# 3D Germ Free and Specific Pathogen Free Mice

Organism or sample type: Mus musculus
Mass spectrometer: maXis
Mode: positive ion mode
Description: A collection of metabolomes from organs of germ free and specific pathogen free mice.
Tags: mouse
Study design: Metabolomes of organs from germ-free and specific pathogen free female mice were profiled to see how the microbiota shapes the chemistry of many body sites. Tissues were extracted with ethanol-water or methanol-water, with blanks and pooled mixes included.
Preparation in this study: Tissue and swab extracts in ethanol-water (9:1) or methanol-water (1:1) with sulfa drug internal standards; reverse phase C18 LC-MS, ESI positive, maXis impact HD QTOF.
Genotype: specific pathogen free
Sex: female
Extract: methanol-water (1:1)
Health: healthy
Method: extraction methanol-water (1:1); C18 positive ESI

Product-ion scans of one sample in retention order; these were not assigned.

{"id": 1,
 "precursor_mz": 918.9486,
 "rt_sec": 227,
 "masses": [133.110, 149.060, 168.096, 309.852, 325.185, 361.175, 436.226, 509.289, 628.342, 689.125, 701.390, 725.361, 917.442, 918.955],
 "heights": [391, 423, 435, 384, 480, 403, 397, 384, 999, 429, 384, 423, 461, 429]}

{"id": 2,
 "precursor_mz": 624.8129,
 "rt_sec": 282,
 "masses": [86.099, 120.079, 171.110, 185.164, 201.123, 213.161, 216.137, 247.113, 263.137, 275.167, 279.171, 328.184, 335.162, 387.198],
 "heights": [228, 292, 237, 774, 289, 280, 399, 999, 286, 225, 286, 257, 332, 248]}

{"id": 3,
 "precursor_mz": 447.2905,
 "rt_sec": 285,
 "masses": [86.096, 116.053, 122.035, 131.088, 154.079, 178.067, 222.104, 231.760, 248.164, 268.122, 303.098, 323.095, 412.963, 447.293],
 "heights": [182, 141, 141, 160, 182, 141, 158, 168, 149, 165, 146, 165, 158, 999]}

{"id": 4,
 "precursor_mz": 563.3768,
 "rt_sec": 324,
 "masses": [125.099, 135.113, 157.070, 175.137, 203.146, 209.059, 278.138, 367.978, 396.931, 401.004, 475.250, 486.873, 536.478, 563.376],
 "heights": [107, 150, 98, 96, 99, 104, 107, 120, 99, 101, 94, 109, 99, 999]}

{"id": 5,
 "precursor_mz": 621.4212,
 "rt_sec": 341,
 "masses": [64.042, 97.104, 123.122, 164.934, 176.146, 230.042, 244.135, 276.189, 284.208, 422.240, 503.750, 533.007, 581.268, 621.420],
 "heights": [88, 95, 97, 97, 89, 91, 99, 108, 95, 99, 92, 88, 111, 999]}

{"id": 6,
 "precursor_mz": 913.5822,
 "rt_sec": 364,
 "masses": [314.203, 374.276, 413.266, 414.267, 482.825, 522.378, 555.170, 775.269, 819.499, 820.510, 821.520, 841.489, 878.481, 879.473],
 "heights": [117, 125, 999, 386, 89, 113, 97, 93, 200, 118, 100, 90, 103, 99]}

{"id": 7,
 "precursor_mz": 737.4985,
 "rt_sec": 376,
 "masses": [135.006, 140.077, 285.184, 319.257, 348.946, 373.209, 437.193, 438.202, 453.185, 540.079, 579.662, 651.348, 698.964, 737.501],
 "heights": [122, 136, 122, 138, 113, 115, 371, 167, 111, 124, 115, 117, 113, 999]}

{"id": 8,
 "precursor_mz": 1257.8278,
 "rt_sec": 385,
 "masses": [437.283, 473.241, 473.305, 474.243, 475.238, 476.237, 477.243, 669.841, 829.566, 829.670, 865.531, 866.539, 867.537, 868.533],
 "heights": [24, 999, 52, 385, 255, 55, 26, 22, 76, 23, 311, 154, 131, 47]}

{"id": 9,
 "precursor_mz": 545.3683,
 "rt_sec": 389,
 "masses": [97.061, 107.088, 167.103, 236.121, 258.063, 273.027, 283.228, 285.961, 488.292, 503.341, 505.395, 510.193, 543.135, 545.365],
 "heights": [125, 115, 125, 134, 127, 136, 119, 125, 134, 144, 121, 136, 123, 999]}

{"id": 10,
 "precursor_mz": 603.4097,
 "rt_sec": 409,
 "masses": [149.133, 189.112, 229.003, 251.098, 353.265, 396.235, 406.237, 419.094, 422.356, 459.257, 459.714, 561.355, 585.287, 603.410],
 "heights": [97, 96, 101, 90, 101, 96, 107, 94, 92, 121, 121, 117, 101, 999]}

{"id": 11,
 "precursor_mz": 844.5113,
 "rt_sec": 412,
 "masses": [104.107, 117.090, 184.069, 217.137, 267.156, 355.149, 363.098, 459.249, 460.252, 518.321, 518.384, 519.326, 520.321, 581.464],
 "heights": [244, 136, 221, 112, 138, 112, 116, 433, 167, 999, 299, 380, 140, 138]}

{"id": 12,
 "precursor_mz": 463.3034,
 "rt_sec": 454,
 "masses": [97.002, 109.109, 138.094, 147.939, 164.934, 166.082, 218.105, 246.867, 292.297, 303.968, 377.210, 403.817, 435.754, 463.302],
 "heights": [87, 132, 87, 96, 87, 95, 90, 89, 135, 101, 96, 92, 95, 999]}

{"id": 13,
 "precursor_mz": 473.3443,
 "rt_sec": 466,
 "masses": [101.059, 107.086, 119.086, 157.107, 171.115, 173.152, 175.138, 178.118, 199.092, 300.112, 302.133, 357.142, 397.224, 473.344],
 "heights": [64, 66, 67, 64, 66, 72, 65, 78, 79, 79, 67, 106, 74, 999]}

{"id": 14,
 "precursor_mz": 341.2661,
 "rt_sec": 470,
 "masses": [78.041, 83.095, 88.076, 106.088, 109.069, 123.084, 137.096, 150.030, 165.129, 177.129, 191.178, 307.265, 328.192, 341.265],
 "heights": [99, 102, 101, 90, 92, 88, 92, 99, 99, 106, 117, 117, 88, 999]}

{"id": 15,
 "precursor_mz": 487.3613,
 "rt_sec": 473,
 "masses": [93.066, 135.087, 141.074, 222.089, 302.945, 307.296, 330.169, 333.112, 358.172, 368.180, 385.181, 396.341, 402.168, 487.359],
 "heights": [154, 156, 117, 124, 145, 142, 133, 131, 147, 119, 187, 154, 133, 999]}

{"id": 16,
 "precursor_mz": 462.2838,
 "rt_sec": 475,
 "masses": [177.091, 181.114, 207.095, 208.131, 226.175, 259.038, 264.270, 279.164, 291.137, 327.139, 345.196, 351.168, 454.894, 462.278],
 "heights": [161, 261, 146, 307, 197, 174, 151, 146, 159, 149, 149, 213, 159, 999]}

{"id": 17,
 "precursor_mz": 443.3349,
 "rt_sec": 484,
 "masses": [106.074, 109.103, 133.102, 134.031, 139.079, 140.117, 143.000, 143.826, 165.089, 209.151, 210.034, 217.193, 352.316, 443.333],
 "heights": [75, 118, 71, 76, 73, 78, 86, 85, 78, 106, 72, 158, 71, 999]}

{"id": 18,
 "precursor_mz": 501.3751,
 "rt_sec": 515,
 "masses": [151.081, 166.997, 167.072, 184.069, 194.088, 221.047, 234.933, 241.073, 242.860, 257.089, 259.124, 372.218, 499.354, 501.375],
 "heights": [64, 71, 78, 130, 67, 64, 68, 88, 77, 67, 68, 67, 78, 999]}

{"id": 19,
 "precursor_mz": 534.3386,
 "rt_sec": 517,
 "masses": [91.014, 143.017, 222.116, 266.182, 322.152, 329.208, 422.216, 423.212, 424.213, 474.141, 474.275, 478.279, 509.291, 534.337],
 "heights": [91, 284, 145, 96, 96, 124, 335, 113, 107, 95, 89, 129, 248, 999]}

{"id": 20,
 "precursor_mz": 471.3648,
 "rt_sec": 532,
 "masses": [95.079, 120.985, 137.100, 141.126, 158.108, 175.145, 205.099, 251.044, 260.951, 295.101, 318.044, 403.328, 417.978, 471.365],
 "heights": [113, 117, 111, 107, 147, 117, 135, 141, 113, 123, 169, 111, 135, 999]}

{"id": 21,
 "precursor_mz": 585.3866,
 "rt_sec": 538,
 "masses": [115.040, 154.010, 205.169, 216.141, 230.995, 237.101, 267.049, 281.141, 324.225, 335.196, 421.255, 422.260, 528.336, 585.384],
 "heights": [217, 163, 156, 156, 151, 158, 154, 402, 154, 160, 999, 192, 181, 511]}

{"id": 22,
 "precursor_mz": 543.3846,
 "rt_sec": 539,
 "masses": [139.069, 140.906, 227.091, 237.123, 240.968, 244.082, 299.203, 351.286, 354.176, 355.322, 365.207, 540.362, 541.411, 543.385],
 "heights": [147, 131, 122, 138, 127, 127, 138, 125, 120, 134, 129, 136, 214, 999]}

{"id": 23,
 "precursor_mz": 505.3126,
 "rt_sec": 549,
 "masses": [97.067, 109.072, 123.082, 123.115, 157.060, 197.120, 231.086, 237.110, 281.187, 352.186, 394.186, 463.361, 503.276, 505.311],
 "heights": [150, 146, 141, 146, 137, 141, 148, 495, 148, 143, 143, 139, 159, 999]}

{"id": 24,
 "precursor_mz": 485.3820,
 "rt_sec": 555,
 "masses": [100.937, 121.103, 155.004, 190.094, 219.060, 223.094, 233.194, 264.156, 308.965, 370.783, 384.301, 443.305, 480.701, 485.381],
 "heights": [82, 107, 82, 113, 86, 85, 82, 91, 83, 77, 82, 80, 126, 999]}

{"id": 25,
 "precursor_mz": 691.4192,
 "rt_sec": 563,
 "masses": [117.101, 175.159, 184.074, 219.172, 314.220, 404.112, 432.308, 525.089, 549.499, 563.407, 622.411, 677.434, 680.454, 691.415],
 "heights": [93, 88, 147, 97, 97, 96, 91, 94, 105, 108, 120, 91, 118, 999]}

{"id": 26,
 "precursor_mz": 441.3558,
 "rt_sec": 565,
 "masses": [147.118, 147.137, 167.034, 167.059, 184.077, 196.874, 197.083, 201.131, 237.117, 242.287, 329.227, 439.254, 439.654, 441.353],
 "heights": [87, 106, 88, 113, 83, 90, 125, 80, 87, 113, 94, 92, 108, 999]}

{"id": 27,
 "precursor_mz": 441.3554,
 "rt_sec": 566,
 "masses": [84.939, 157.104, 165.163, 167.033, 183.054, 191.186, 199.078, 218.128, 326.164, 328.184, 399.240, 404.067, 439.307, 441.356],
 "heights": [127, 88, 95, 91, 103, 88, 88, 89, 103, 92, 98, 88, 88, 999]}

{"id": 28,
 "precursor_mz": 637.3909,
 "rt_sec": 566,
 "masses": [211.097, 212.099, 229.135, 233.081, 251.087, 263.200, 271.117, 343.196, 363.249, 383.244, 483.790, 554.399, 635.374, 637.393],
 "heights": [573, 320, 168, 175, 249, 159, 483, 182, 173, 232, 161, 277, 369, 999]}

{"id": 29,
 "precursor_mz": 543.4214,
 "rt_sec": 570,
 "masses": [126.089, 128.069, 142.032, 156.066, 169.090, 183.064, 185.012, 198.089, 225.067, 271.004, 324.243, 485.381, 501.344, 543.423],
 "heights": [118, 196, 143, 157, 127, 179, 120, 113, 113, 133, 120, 118, 124, 999]}

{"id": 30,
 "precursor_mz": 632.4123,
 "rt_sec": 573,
 "masses": [251.091, 269.073, 284.155, 293.170, 308.152, 325.171, 460.262, 461.269, 520.294, 572.396, 573.393, 630.261, 630.397, 632.411],
 "heights": [91, 74, 77, 95, 78, 91, 130, 76, 86, 260, 87, 91, 142, 999]}

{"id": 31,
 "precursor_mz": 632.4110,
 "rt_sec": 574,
 "masses": [216.102, 216.136, 262.145, 266.139, 290.135, 293.172, 305.247, 306.129, 308.145, 360.239, 572.390, 573.395, 630.393, 632.413],
 "heights": [122, 182, 151, 214, 96, 217, 86, 89, 319, 88, 220, 123, 245, 999]}

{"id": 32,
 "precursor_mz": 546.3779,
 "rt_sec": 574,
 "masses": [121.064, 139.075, 163.075, 163.113, 167.070, 183.068, 185.083, 432.233, 434.247, 489.328, 543.417, 544.357, 544.425, 546.375],
 "heights": [133, 116, 126, 108, 173, 108, 113, 185, 372, 108, 199, 238, 135, 999]}

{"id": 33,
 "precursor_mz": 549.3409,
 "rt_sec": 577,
 "masses": [165.053, 166.059, 183.066, 189.017, 377.192, 434.246, 437.216, 439.230, 489.324, 491.319, 546.378, 546.453, 547.384, 549.335],
 "heights": [705, 252, 511, 363, 345, 324, 243, 280, 310, 257, 620, 252, 527, 999]}

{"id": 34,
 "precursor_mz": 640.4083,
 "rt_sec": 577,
 "masses": [133.086, 155.179, 166.089, 186.125, 203.128, 211.094, 257.243, 265.068, 285.095, 359.263, 430.783, 637.400, 638.393, 640.410],
 "heights": [220, 199, 297, 207, 512, 280, 294, 199, 248, 212, 264, 359, 231, 999]}

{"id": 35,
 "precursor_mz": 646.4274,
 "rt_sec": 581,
 "masses": [216.095, 223.093, 234.150, 262.147, 265.113, 280.155, 362.160, 474.282, 534.301, 586.404, 587.410, 589.372, 644.413, 646.429],
 "heights": [56, 89, 111, 147, 62, 223, 103, 119, 128, 210, 134, 82, 136, 999]}

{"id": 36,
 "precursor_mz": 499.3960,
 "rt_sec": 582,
 "masses": [86.097, 107.970, 111.044, 149.092, 151.106, 182.036, 187.146, 224.876, 226.949, 281.203, 299.120, 483.405, 497.378, 499.394],
 "heights": [96, 74, 73, 92, 91, 94, 87, 81, 81, 81, 73, 74, 104, 999]}

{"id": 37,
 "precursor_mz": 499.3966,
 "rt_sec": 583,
 "masses": [99.045, 182.084, 184.112, 225.180, 252.881, 255.079, 335.008, 387.365, 468.406, 481.354, 493.850, 496.828, 497.382, 499.397],
 "heights": [81, 74, 76, 76, 90, 72, 83, 76, 94, 79, 80, 81, 88, 999]}

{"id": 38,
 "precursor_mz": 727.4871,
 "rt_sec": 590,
 "masses": [184.070, 217.117, 315.202, 361.212, 388.247, 477.326, 560.392, 561.401, 564.359, 585.522, 685.432, 686.437, 725.552, 727.488],
 "heights": [163, 144, 175, 165, 460, 142, 315, 149, 211, 179, 999, 260, 145, 586]}

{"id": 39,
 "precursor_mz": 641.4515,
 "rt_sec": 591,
 "masses": [171.067, 262.143, 293.171, 298.163, 302.205, 317.187, 335.196, 417.301, 474.281, 477.318, 478.319, 479.323, 584.386, 641.451],
 "heights": [122, 150, 198, 124, 129, 276, 276, 140, 118, 999, 204, 126, 129, 571]}

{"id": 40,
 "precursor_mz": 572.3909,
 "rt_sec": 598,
 "masses": [162.056, 248.126, 266.139, 267.132, 348.143, 400.243, 457.215, 460.270, 461.280, 462.281, 512.371, 513.368, 570.431, 572.390],
 "heights": [105, 480, 174, 128, 137, 185, 85, 321, 125, 115, 267, 90, 192, 999]}

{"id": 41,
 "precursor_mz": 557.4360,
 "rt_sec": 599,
 "masses": [150.062, 150.103, 207.125, 234.108, 236.131, 290.818, 293.175, 317.182, 386.225, 391.291, 498.340, 500.370, 555.416, 557.437],
 "heights": [77, 75, 84, 74, 165, 72, 79, 110, 150, 74, 98, 119, 79, 999]}

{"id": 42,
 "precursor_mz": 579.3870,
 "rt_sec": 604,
 "masses": [86.103, 212.067, 225.073, 249.143, 264.276, 274.916, 342.255, 350.155, 363.292, 453.893, 465.247, 467.256, 577.372, 579.385],
 "heights": [172, 192, 214, 160, 157, 157, 167, 170, 160, 182, 219, 268, 448, 999]}

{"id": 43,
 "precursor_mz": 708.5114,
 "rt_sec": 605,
 "masses": [184.073, 235.135, 439.205, 495.267, 496.267, 551.325, 552.338, 553.331, 607.393, 608.393, 609.396, 663.451, 664.455, 665.464],
 "heights": [316, 75, 78, 343, 178, 639, 228, 74, 999, 221, 75, 572, 417, 117]}

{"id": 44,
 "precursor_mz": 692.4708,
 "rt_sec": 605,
 "masses": [87.046, 133.093, 183.078, 255.099, 307.185, 368.281, 439.304, 607.402, 610.267, 632.444, 689.445, 689.517, 690.522, 692.473],
 "heights": [112, 103, 103, 114, 95, 91, 92, 95, 95, 361, 118, 999, 255, 924]}

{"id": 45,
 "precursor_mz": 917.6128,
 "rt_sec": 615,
 "masses": [415.177, 471.239, 472.245, 527.300, 528.304, 563.222, 581.237, 637.300, 675.349, 693.364, 694.353, 731.414, 732.416, 749.421],
 "heights": [816, 842, 461, 999, 394, 256, 374, 707, 520, 399, 226, 353, 272, 330]}

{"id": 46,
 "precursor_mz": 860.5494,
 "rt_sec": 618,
 "masses": [144.065, 339.147, 344.779, 378.203, 468.415, 471.249, 549.438, 620.300, 727.971, 800.517, 802.523, 857.584, 858.527, 860.548],
 "heights": [180, 133, 152, 152, 157, 138, 145, 135, 147, 202, 142, 135, 140, 999]}

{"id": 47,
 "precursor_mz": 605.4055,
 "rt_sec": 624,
 "masses": [87.046, 117.086, 225.072, 324.175, 327.796, 363.268, 490.296, 493.271, 495.296, 523.368, 545.390, 602.433, 603.415, 605.405],
 "heights": [238, 164, 369, 175, 205, 203, 168, 219, 235, 173, 291, 346, 397, 999]}

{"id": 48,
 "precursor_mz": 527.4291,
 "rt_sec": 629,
 "masses": [95.082, 103.882, 123.116, 155.073, 188.904, 190.898, 193.086, 204.082, 205.010, 209.157, 216.263, 525.300, 525.410, 527.425],
 "heights": [108, 102, 104, 106, 110, 99, 113, 121, 126, 102, 97, 273, 123, 999]}

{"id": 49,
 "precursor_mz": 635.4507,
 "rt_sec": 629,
 "masses": [207.098, 224.097, 235.169, 239.127, 261.183, 310.336, 409.192, 505.297, 521.306, 523.320, 605.534, 617.444, 633.441, 635.448],
 "heights": [197, 250, 209, 206, 203, 190, 222, 303, 281, 256, 200, 203, 912, 999]}

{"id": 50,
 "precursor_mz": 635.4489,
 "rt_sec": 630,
 "masses": [151.038, 192.884, 319.188, 389.313, 411.194, 505.308, 521.305, 522.315, 523.322, 524.314, 632.414, 633.434, 633.544, 635.450],
 "heights": [123, 124, 110, 135, 197, 132, 453, 208, 267, 180, 114, 631, 146, 999]}

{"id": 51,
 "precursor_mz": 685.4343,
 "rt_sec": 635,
 "masses": [157.107, 189.913, 203.134, 225.037, 311.102, 455.185, 519.365, 519.425, 520.370, 552.327, 626.445, 663.485, 683.486, 685.430],
 "heights": [154, 154, 154, 163, 158, 154, 619, 170, 167, 195, 174, 160, 314, 999]}

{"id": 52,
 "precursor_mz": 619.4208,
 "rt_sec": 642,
 "masses": [168.035, 194.086, 197.885, 266.877, 282.318, 325.196, 361.339, 473.445, 499.393, 540.811, 615.419, 616.589, 617.468, 619.429],
 "heights": [178, 164, 172, 169, 207, 178, 172, 202, 175, 187, 175, 286, 257, 999]}

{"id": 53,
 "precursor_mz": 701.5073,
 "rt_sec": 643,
 "masses": [135.099, 184.072, 242.944, 261.115, 412.865, 416.286, 487.310, 589.384, 617.501, 698.440, 698.947, 699.571, 699.822, 701.508],
 "heights": [71, 122, 73, 78, 71, 76, 86, 193, 78, 109, 77, 132, 88, 999]}

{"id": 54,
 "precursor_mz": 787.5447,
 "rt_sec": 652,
 "masses": [87.045, 160.041, 184.075, 218.919, 258.165, 258.814, 293.244, 439.246, 705.543, 706.560, 727.656, 785.517, 786.020, 787.545],
 "heights": [225, 179, 731, 222, 218, 185, 189, 185, 228, 185, 185, 308, 258, 999]}

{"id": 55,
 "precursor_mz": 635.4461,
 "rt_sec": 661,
 "masses": [159.139, 177.131, 194.135, 233.181, 268.304, 367.199, 385.175, 494.958, 521.297, 523.315, 567.456, 632.402, 633.431, 635.442],
 "heights": [108, 170, 115, 112, 115, 114, 115, 112, 420, 409, 133, 200, 913, 999]}

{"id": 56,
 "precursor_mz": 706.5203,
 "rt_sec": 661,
 "masses": [184.070, 185.119, 204.999, 225.117, 329.312, 352.150, 418.263, 482.259, 483.286, 551.319, 595.407, 641.427, 702.503, 706.518],
 "heights": [157, 172, 160, 162, 181, 150, 153, 181, 181, 222, 195, 203, 412, 999]}

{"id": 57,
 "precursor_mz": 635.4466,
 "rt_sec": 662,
 "masses": [123.040, 191.104, 197.108, 203.135, 242.281, 279.236, 411.192, 467.265, 523.321, 524.326, 599.986, 632.512, 633.432, 635.447],
 "heights": [67, 66, 74, 67, 66, 70, 104, 66, 214, 71, 70, 84, 209, 999]}

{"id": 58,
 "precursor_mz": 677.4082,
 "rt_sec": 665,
 "masses": [117.094, 186.125, 279.130, 295.158, 313.173, 321.143, 521.405, 607.401, 613.526, 620.191, 631.411, 665.935, 674.761, 677.407],
 "heights": [183, 209, 195, 169, 160, 175, 177, 160, 175, 157, 177, 186, 166, 999]}

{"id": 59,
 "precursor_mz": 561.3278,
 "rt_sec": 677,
 "masses": [111.120, 176.066, 231.099, 244.211, 286.813, 313.212, 333.204, 371.165, 473.279, 486.872, 501.369, 559.386, 559.517, 561.327],
 "heights": [169, 155, 178, 187, 161, 187, 193, 158, 161, 158, 184, 602, 999, 771]}

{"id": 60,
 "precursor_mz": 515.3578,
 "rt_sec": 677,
 "masses": [102.917, 163.001, 190.902, 230.133, 243.013, 280.822, 332.146, 367.191, 381.226, 459.801, 471.363, 512.500, 513.412, 515.355],
 "heights": [134, 134, 148, 129, 176, 129, 132, 157, 132, 143, 148, 169, 247, 999]}
